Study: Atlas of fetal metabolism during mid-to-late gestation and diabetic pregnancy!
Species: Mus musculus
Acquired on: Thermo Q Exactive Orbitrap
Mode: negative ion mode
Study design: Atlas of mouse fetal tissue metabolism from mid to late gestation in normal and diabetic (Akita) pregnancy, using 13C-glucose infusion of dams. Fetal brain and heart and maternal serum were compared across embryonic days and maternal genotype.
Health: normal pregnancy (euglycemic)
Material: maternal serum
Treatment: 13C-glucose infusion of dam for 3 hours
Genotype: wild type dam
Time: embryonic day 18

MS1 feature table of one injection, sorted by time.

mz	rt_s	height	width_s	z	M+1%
184.936	1455	2.7e4	132	-	-
182.981	1459	3.3e4	25	-	-
166.109	1459	1.6e4	98	-	-
480.863	1459	1.3e4	256	-	-
439.874	1459	1.2e4	144	-	-
344.996	1459	1.1e4	80	-	-
380.904	1466	3.6e4	183	-	-
379.907	1466	1.7e4	148	-	-
213.014	1470	1.2e4	203	-	-
94.969	1473	2.7e4	29	-	-
160.910	1473	1.6e4	151	-	-
182.987	1477	9.3e4	25	-	-
104.998	1477	2.6e4	239	-	-
182.934	1481	1.0e5	80	-	-
302.927	1481	3.4e4	151	-	-
440.870	1481	2.6e4	130	-	-
301.930	1481	1.5e4	169	-	-
184.985	1484	3.4e4	29	-	-
182.941	1484	2.9e4	18	-	-
197.081	1484	1.3e4	225	-	-
182.990	1488	1.1e5	134	-	-
182.895	1488	7.1e4	40	-	-
184.988	1488	3.9e4	61	-	-
182.999	1495	2.4e4	25	-	-
241.964	1495	1.8e4	228	-	-
169.086	1499	1.8e4	175	-	-
165.996	1499	1.6e4	142	-	-
101.059	1502	4.6e5	122	-	-
184.952	1517	3.2e4	150	-	-
311.160	1517	1.1e4	214	-	-
100.984	1520	2.7e5	28	-	-
94.954	1524	1.6e4	89	-	-
166.077	1527	2.0e4	46	-	-
183.027	1531	9.8e4	50	-	-
166.109	1531	1.8e4	107	-	-
167.052	1531	1.8e4	57	-	-
182.956	1534	8.2e4	46	-	-
182.978	1534	2.3e4	82	-	-
182.899	1538	7.0e4	18	-	-
95.004	1538	1.4e4	85	-	-
182.987	1545	9.3e4	36	-	-
184.936	1552	1.8e4	85	-	-
182.896	1556	9.7e4	18	-	-
94.991	1556	3.8e4	56	-	-
184.893	1556	3.2e4	31	-	-
184.967	1559	5.9e4	14	-	-
165.996	1559	2.1e4	31	-	-
169.085	1559	1.4e4	53	-	-
101.059	1567	4.3e5	24	-	-
167.052	1567	1.9e4	46	-	-
166.060	1567	1.6e4	122	-	-
182.897	1570	8.2e4	32	-	-
184.966	1570	7.1e4	14	-	-
166.075	1570	2.3e4	46	-	-
182.938	1573	7.4e4	17	-	-
182.927	1573	2.9e4	25	-	-
184.925	1573	1.3e4	21	-	-
100.984	1580	2.7e5	53	-	-
184.953	1595	2.9e4	92	-	-
100.984	1598	2.8e5	14	-	-
237.133	1598	1.5e4	35	-	-
183.029	1602	1.0e5	39	-	-
185.027	1602	3.6e4	32	-	-
94.991	1602	2.5e4	56	-	-
182.899	1605	9.8e4	18	-	-
184.986	1605	3.8e4	35	-	-
184.895	1605	3.2e4	18	-	-
169.085	1605	1.6e4	49	-	-
100.984	1612	2.9e5	21	-	-
183.026	1612	7.6e4	32	-	-
185.024	1612	2.3e4	25	-	-
167.052	1619	2.1e4	45	-	-
166.031	1623	2.1e4	52	-	-
182.896	1626	1.1e5	18	-	-
184.892	1626	3.5e4	35	-	-
165.996	1626	2.3e4	42	-	-
184.951	1630	3.0e4	198	-	-
100.984	1637	2.9e5	52	-	-
166.060	1637	1.7e4	59	-	-
182.938	1640	8.0e4	45	-	-
166.076	1640	2.5e4	56	-	-
184.935	1640	2.5e4	10	-	-
167.052	1640	1.7e4	21	-	-
169.086	1643	1.5e4	31	-	-
182.899	1650	6.2e4	21	-	-
184.932	1650	3.6e4	17	-	-
184.895	1650	2.0e4	27	-	-
165.998	1650	1.2e4	27	-	-
